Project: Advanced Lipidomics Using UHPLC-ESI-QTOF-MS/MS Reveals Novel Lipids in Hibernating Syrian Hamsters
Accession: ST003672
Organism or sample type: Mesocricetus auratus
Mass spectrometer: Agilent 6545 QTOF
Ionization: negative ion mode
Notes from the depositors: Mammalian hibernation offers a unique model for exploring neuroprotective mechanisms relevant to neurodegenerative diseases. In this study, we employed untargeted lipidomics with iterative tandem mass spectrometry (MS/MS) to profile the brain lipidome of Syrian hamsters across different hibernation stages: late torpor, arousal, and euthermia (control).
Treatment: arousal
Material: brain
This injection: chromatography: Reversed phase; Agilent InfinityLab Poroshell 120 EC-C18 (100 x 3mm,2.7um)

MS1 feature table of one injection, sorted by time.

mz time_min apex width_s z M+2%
1020.656 11.22 3.7e3 7 1 24
924.692 11.22 3.6e3 4 1 -
892.554 11.22 2.6e3 12 - -
878.556 11.22 2.3e3 5 1 -
841.633 11.22 1.9e3 4 - -
708.307 11.22 1.2e3 10 - -
917.558 11.22 1.2e3 11 - -
878.631 11.23 7.6e3 7 1 16
881.648 11.23 6.7e3 5 - -
1088.836 11.23 2.5e3 5 1 -
822.627 11.23 2.0e3 6 1 -
626.303 11.23 1.6e3 6 - -
895.662 11.23 1.2e3 5 - -
928.671 11.23 1.1e3 5 1 -
812.527 11.23 1.1e3 11 - -
1522.164 11.24 2.8e3 4 1 -
835.541 11.24 2.3e3 7 - -
824.523 11.24 1.4e3 10 - -
877.560 11.24 1.3e3 6 - -
972.552 11.25 5.4e3 11 1 18
1024.041 11.25 2.3e3 50 - -
648.286 11.25 1.8e3 12 - -
1055.559 11.25 1.4e3 11 - -
848.529 11.25 1.1e3 9 - -
881.599 11.25 1.0e3 6 - -
1548.180 11.26 5.6e3 4 1 50
779.579 11.26 1.1e3 13 - -
1454.093 11.26 2.4e3 6 1 52
703.548 11.27 2.1e3 10 - -
1476.074 11.27 2.0e3 7 1 -
784.503 11.27 1.6e3 11 - -
566.283 11.27 1.4e3 11 - -
685.573 11.27 1.3e3 8 - -
825.526 11.27 9.2e2 6 - -
1292.086 11.28 8.1e3 6 1 37
876.711 11.28 5.0e3 6 1 27
904.742 11.28 4.3e3 6 1 27
1478.092 11.28 3.7e3 5 1 42
1500.075 11.28 2.5e3 5 1 72
862.694 11.28 1.7e3 4 1 -
730.558 11.28 9.4e2 14 - -
842.727 11.29 7.8e3 7 1 21
890.726 11.29 6.0e3 6 1 26
652.557 11.29 4.4e3 8 - -
1316.085 11.29 4.2e3 6 1 42
996.552 11.29 3.8e3 7 1 29
665.569 11.29 2.5e3 8 1 -
884.773 11.29 2.2e3 7 1 31
663.569 11.29 1.4e3 8 - -
632.543 11.29 1.2e3 6 - -
568.298 11.29 1.1e3 7 - -
856.742 11.30 7.6e3 7 1 22
644.461 11.30 6.1e3 6 1 95
870.758 11.30 5.3e3 7 1 24
584.541 11.30 4.7e3 6 1 -
525.467 11.30 2.8e3 7 1 -
592.528 11.30 2.6e3 7 - -
811.526 11.30 1.9e3 11 - -
780.555 11.30 1.7e3 7 1 -
1150.084 11.30 1.7e3 4 1 -
1078.554 11.30 1.6e3 6 1 34
846.791 11.30 1.5e3 6 1 -
650.301 11.30 1.5e3 7 - -
607.541 11.30 1.3e3 6 - -
908.641 11.30 1.1e3 14 - -
830.688 11.30 1.1e3 5 - -
159.976 11.30 9.9e2 6 - -
610.540 11.31 7.6e3 7 1 -
648.567 11.31 5.1e3 6 - -
158.974 11.31 4.6e3 8 - -
130.943 11.31 3.1e3 6 - -
684.523 11.31 1.5e3 7 1 -
638.536 11.31 1.2e3 8 - -
644.506 11.31 1.0e3 5 - -
668.545 11.31 1.0e3 7 - -
628.318 11.31 9.4e2 7 - -
696.486 11.31 7.8e3 7 1 21
664.515 11.31 1.4e3 6 1 85
653.555 11.31 1.1e3 8 - -
916.654 11.31 1.0e3 11 - -
664.567 11.32 6.0e3 7 - -
638.571 11.32 1.3e3 7 - -
656.548 11.32 1.0e3 7 - -
654.566 11.33 2.8e3 7 1 21
646.503 11.33 2.4e3 6 1 61
640.552 11.33 1.6e3 7 - -
126.057 11.33 1.5e3 25 - -
608.558 11.33 1.4e3 6 - -
612.542 11.33 1.3e3 7 - -
609.545 11.33 9.3e2 8 - -
696.576 11.34 1.9e3 8 1 -
802.639 11.34 1.3e3 6 1 -
692.598 11.34 9.7e2 8 - -
981.649 11.35 6.3e3 6 1 -
127.054 11.35 5.5e3 26 - -
593.531 11.35 1.2e3 7 - -
652.479 11.36 1.0e3 5 - -
285.221 11.36 9.4e2 11 - -
794.570 11.36 3.4e3 6 - -
1063.652 11.36 2.2e3 5 1 -
1145.653 11.36 1.1e3 5 1 -
469.027 11.36 1.1e3 11 - -
924.590 11.37 1.2e3 5 - -
527.447 11.37 1.2e3 11 - -
221.153 11.37 9.2e2 17 - -
858.555 11.38 2.5e3 11 1 -
651.476 11.38 2.1e3 6 - -
635.505 11.38 1.7e3 6 1 -
757.499 11.39 1.6e3 4 1 -
843.657 11.40 6.9e3 5 1 17
1066.615 11.40 6.0e3 5 1 23
823.581 11.40 2.8e3 3 - -
1148.617 11.40 2.1e3 5 1 -
622.541 11.40 1.7e3 7 1 -
925.660 11.40 1.7e3 6 1 -
798.564 11.40 1.5e3 7 1 -
861.484 11.40 1.3e3 5 1 -
1582.199 11.40 1.2e3 4 1 49
845.606 11.40 1.0e3 8 - -
976.635 11.41 1.2e3 4 - -
596.536 11.41 1.2e3 23 - -
878.632 11.41 2.7e3 5 - -
978.642 11.41 2.2e3 7 1 -
878.565 11.41 2.0e3 5 1 40
1021.660 11.41 9.5e2 4 - -
938.653 11.42 5.3e3 5 1 -
667.598 11.43 3.8e3 8 1 -
910.623 11.43 3.5e3 4 1 -
907.660 11.43 9.9e2 2 - -
515.446 11.43 9.4e2 8 - -
885.641 11.44 7.5e3 4 1 20
936.638 11.44 3.6e3 4 1 -
909.663 11.44 1.2e3 3 - -
1608.213 11.44 9.8e2 4 1 -
964.669 11.45 6.1e3 4 1 20
838.557 11.45 4.2e3 23 - -
904.641 11.45 3.2e3 3 1 -
888.650 11.45 1.7e3 6 1 -
1046.672 11.45 1.3e3 5 1 -
887.500 11.45 1.2e3 10 - -
803.581 11.46 1.1e3 6 - -
840.575 11.46 1.1e3 54 - -
868.613 11.46 6.9e3 4 1 25
897.643 11.46 4.6e3 8 1 -
677.492 11.46 1.5e3 4 - -
1094.636 11.46 1.3e3 10 - -
800.622 11.46 1.0e3 5 1 -
656.582 11.47 2.7e3 4 1 -
839.560 11.47 2.3e3 23 - -
839.637 11.47 2.2e3 10 - -
850.557 11.47 1.4e3 6 1 -
914.603 11.47 1.3e3 5 1 -
854.646 11.47 1.1e3 4 - -
823.581 11.48 2.8e3 6 1 -
773.583 11.48 2.0e3 5 1 -
886.578 11.48 1.5e3 6 1 55
661.522 11.48 1.4e3 5 1 -
916.626 11.48 1.3e3 5 - -
950.606 11.48 1.1e3 11 1 -
525.466 11.49 2.5e3 5 1 -
944.601 11.49 1.5e3 9 1 -
139.022 11.49 1.0e3 18 - -
851.607 11.49 9.3e2 5 - -
843.628 11.50 6.6e3 4 - -
800.542 11.50 1.1e3 6 - -
303.231 11.50 1.0e3 16 - -
405.285 11.50 1.0e3 24 - -
932.647 11.51 4.3e3 4 1 23
959.579 11.51 1.7e3 5 - -
253.216 11.51 1.3e3 45 - -
1694.240 11.51 1.1e3 3 1 -
677.570 11.51 1.1e3 2 - -
988.636 11.51 5.9e3 4 1 20
764.559 11.51 5.6e3 5 1 15
822.579 11.51 4.6e3 6 - -
1634.230 11.51 4.3e3 5 1 50
783.515 11.51 1.7e3 8 1 -
866.650 11.51 1.7e3 6 1 -
1582.177 11.51 1.6e3 4 1 57
871.622 11.51 1.3e3 14 - -
829.598 11.51 1.2e3 6 - -
636.555 11.51 1.0e3 4 - -
626.528 11.52 8.4e3 5 - -
922.658 11.52 2.6e3 6 1 31
874.821 11.52 1.1e3 5 - -
1040.578 11.52 1.1e3 5 - -
1026.604 11.52 1.0e3 10 1 -
420.303 11.52 9.5e2 17 - -
958.575 11.53 2.8e3 5 - -
1174.633 11.53 2.0e3 11 1 -
403.263 11.53 1.3e3 26 - -
171.137 11.53 9.5e2 15 - -
1092.630 11.54 6.9e3 9 1 -
878.637 11.54 6.3e3 4 1 -
788.555 11.54 2.3e3 5 1 -
818.576 11.55 6.4e3 4 1 -
986.584 11.55 9.7e2 8 1 -
799.594 11.56 4.5e3 4 1 -
1036.642 11.56 2.8e3 5 1 29
951.677 11.56 1.2e3 5 - -
519.369 11.56 1.2e3 2 - -
900.587 11.56 9.9e2 8 - -
954.640 11.57 8.1e3 5 1 18
869.672 11.57 4.9e3 3 1 23
1118.644 11.57 1.1e3 4 1 -
1518.190 11.58 4.9e3 3 1 50
854.631 11.58 4.4e3 4 1 -
996.656 11.58 3.5e3 4 1 -
904.581 11.58 3.3e3 11 1 -
818.625 11.58 2.5e3 4 1 -
936.635 11.58 2.0e3 4 - -
900.690 11.58 1.7e3 4 1 -
1018.638 11.58 1.7e3 3 1 -
679.558 11.58 1.5e3 3 - -
1056.899 11.58 1.4e3 4 1 -
1532.160 11.58 1.0e3 3 1 -
205.159 11.58 9.3e2 15 - -
932.612 11.59 4.1e3 4 1 -
1050.819 11.59 1.8e3 3 1 -
383.315 11.59 1.8e3 51 - -
713.534 11.59 1.4e3 3 - -
802.512 11.59 1.4e3 4 - -
1064.836 11.59 1.4e3 3 - -
1526.194 11.59 1.1e3 4 1 -
990.562 11.60 3.6e3 4 1 19
829.565 11.60 3.4e3 4 - -
1544.206 11.60 3.0e3 3 1 50
931.603 11.60 2.0e3 8 - -
1072.565 11.60 1.5e3 4 1 -
1078.849 11.60 9.6e2 3 - -
689.555 11.60 9.5e2 6 - -
940.669 11.60 6.6e3 4 1 -
912.639 11.60 5.9e3 4 1 -
751.560 11.60 4.7e3 7 - -
863.647 11.60 3.8e3 9 - -
958.627 11.60 2.9e3 4 1 -
865.654 11.60 1.2e3 10 - -
962.651 11.60 1.1e3 5 - -
1044.654 11.60 1.1e3 5 - -
212.063 11.60 9.7e2 17 - -
796.553 11.61 2.4e3 3 1 -
1022.672 11.61 2.0e3 4 1 -
1054.644 11.61 1.9e3 3 1 -
306.217 11.61 1.0e3 17 - -
680.544 11.62 5.0e3 4 1 16
566.550 11.62 4.7e3 3 1 -
884.663 11.62 4.2e3 5 1 -
858.563 11.62 3.9e3 4 1 -
602.527 11.62 3.2e3 4 1 45
279.231 11.62 1.7e3 29 - -
641.546 11.62 1.2e3 2 - -
834.562 11.63 6.1e3 8 1 -
934.576 11.63 5.5e3 4 1 17
948.673 11.63 3.7e3 4 1 -
916.572 11.63 3.5e3 5 1 28
737.592 11.63 3.1e3 12 1 -
1016.578 11.63 2.1e3 5 1 -
966.633 11.63 2.0e3 5 1 53
938.602 11.63 1.7e3 4 1 -
1030.638 11.63 1.4e3 3 - -
850.822 11.63 1.3e3 3 - -
1076.835 11.63 1.3e3 5 1 -
1030.674 11.63 1.1e3 4 - -
923.658 11.63 9.5e2 2 - -
898.624 11.64 4.8e3 3 1 -
460.329 11.64 4.0e3 26 - -
1008.656 11.64 2.4e3 4 1 -
1556.207 11.64 2.3e3 3 1 -
942.679 11.64 1.6e3 12 - -
912.684 11.64 1.6e3 2 - -
940.565 11.64 1.3e3 2 - -
102.974 11.64 1.1e3 40 - -
1552.209 11.64 1.1e3 4 1 -
602.342 11.64 9.9e2 8 - -
551.482 11.65 8.3e3 4 1 -
896.661 11.65 7.3e3 4 1 -
944.609 11.65 3.5e3 4 1 -
903.623 11.65 2.3e3 5 - -
938.706 11.65 2.1e3 4 1 -
868.607 11.65 2.0e3 12 - -
1057.656 11.65 2.0e3 3 - -
1582.221 11.65 1.8e3 2 1 57
830.630 11.65 1.2e3 3 - -
998.567 11.65 1.1e3 6 - -
970.628 11.65 5.8e3 4 1 -
1034.672 11.65 5.3e3 4 1 25
824.616 11.65 4.5e3 3 1 -
594.545 11.65 2.4e3 3 - -
682.597 11.65 2.1e3 4 1 -
1094.917 11.65 2.0e3 3 1 -
565.519 11.65 1.8e3 15 - -
1088.835 11.65 1.7e3 3 1 -
1102.851 11.65 1.5e3 3 1 -
1116.867 11.65 1.3e3 2 - -
950.673 11.65 9.4e2 3 - -
855.580 11.66 5.8e3 4 1 16
822.564 11.66 3.0e3 3 1 -
904.638 11.66 1.9e3 4 - -
1138.657 11.66 1.4e3 2 - -
1136.836 11.66 1.3e3 2 1 -
461.334 11.66 1.0e3 20 - -
440.382 11.66 9.9e2 2 - -
794.570 11.67 7.2e3 4 - -
702.602 11.67 6.8e3 5 1 -
990.652 11.67 5.2e3 3 1 20
764.559 11.67 3.0e3 3 1 -
879.652 11.67 2.1e3 4 - -
920.559 11.67 1.7e3 24 - -
947.579 11.67 1.3e3 20 - -
883.614 11.67 1.1e3 4 - -
520.354 11.67 9.4e2 4 - -
901.662 11.68 5.0e3 5 1 26
864.572 11.68 4.7e3 22 1 -
708.613 11.68 2.9e3 4 1 -
983.664 11.68 2.5e3 4 - -
724.579 11.68 1.9e3 33 - -
928.675 11.68 1.5e3 5 - -
905.660 11.68 1.4e3 3 - -
501.270 11.68 1.3e3 17 - -
676.546 11.68 1.1e3 4 - -
907.664 11.68 9.9e2 3 - -
699.588 11.69 4.0e3 4 1 -
639.520 11.69 2.9e3 4 1 -
441.261 11.69 2.8e3 12 - -
673.571 11.69 2.3e3 5 - -
878.655 11.69 1.9e3 6 - -
653.497 11.69 1.4e3 14 - -
485.259 11.69 9.8e2 11 - -
774.599 11.69 9.7e2 2 - -
670.598 11.70 7.2e3 4 1 -
395.313 11.70 3.7e3 15 1 -
499.274 11.70 2.2e3 16 - -
519.349 11.70 2.2e3 24 - -
946.576 11.70 2.1e3 21 - -
823.643 11.70 1.5e3 3 - -
984.655 11.70 1.5e3 3 - -
426.365 11.70 1.3e3 20 - -
180.974 11.70 1.0e3 6 - -
887.656 11.70 8.1e3 4 1 -
871.632 11.70 8.1e3 3 - -
614.527 11.70 7.5e3 3 1 36
827.624 11.70 7.5e3 5 1 20
692.545 11.70 7.2e3 4 1 13
916.618 11.70 6.7e3 4 1 24
578.550 11.70 5.5e3 3 1 -
863.683 11.70 5.0e3 4 1 -
888.587 11.70 4.9e3 3 1 -
889.694 11.70 3.9e3 4 1 -
856.663 11.70 3.4e3 3 - -
521.273 11.70 2.8e3 17 - -
966.684 11.70 2.6e3 4 1 -
511.016 11.70 2.1e3 9 - -
919.625 11.70 2.0e3 4 - -
171.101 11.70 1.9e3 392 - -
158.974 11.70 1.8e3 12 - -
836.565 11.70 1.7e3 6 - -
945.687 11.70 1.5e3 3 1 -
1034.827 11.70 1.3e3 2 - -
862.822 11.70 1.2e3 2 - -
489.251 11.70 1.2e3 14 - -
383.351 11.70 1.1e3 22 - -
411.382 11.70 9.4e2 7 - -
725.576 11.70 9.3e2 5 - -
285.269 11.71 4.3e3 29 - -
397.331 11.71 3.1e3 17 - -
830.598 11.71 2.5e3 3 1 -
443.258 11.71 2.4e3 11 - -
223.021 11.71 2.3e3 11 - -
1002.646 11.71 2.1e3 3 1 -
854.627 11.71 1.9e3 4 1 -
938.655 11.71 1.7e3 4 - -
696.610 11.71 1.6e3 8 - -
839.638 11.71 1.6e3 4 - -
1040.905 11.71 1.5e3 2 - -
483.302 11.71 1.3e3 16 - -
299.258 11.71 1.3e3 46 - -
877.573 11.71 1.2e3 3 - -
682.536 11.71 1.0e3 5 - -
689.536 11.72 7.5e3 4 1 -
652.587 11.72 6.8e3 6 1 -
408.283 11.72 5.6e3 41 - -
934.664 11.72 4.6e3 4 1 -
924.671 11.72 4.6e3 2 1 -
101.933 11.72 2.8e3 15 - -
469.027 11.72 2.5e3 10 - -
369.300 11.72 1.8e3 30 - -
519.278 11.72 1.6e3 25 - -
655.562 11.72 1.4e3 4 - -
1006.677 11.72 1.3e3 2 - -
1028.577 11.72 1.2e3 9 - -
974.655 11.73 8.4e3 3 1 18
918.668 11.73 7.0e3 3 1 -
608.561 11.73 6.4e3 3 1 18
269.247 11.73 3.7e3 32 - -
1056.657 11.73 3.4e3 3 - -
599.344 11.73 2.9e3 19 1 -
704.571 11.73 2.0e3 10 - -
939.675 11.73 2.0e3 3 - -
487.254 11.73 1.7e3 16 - -
447.269 11.73 1.4e3 12 - -
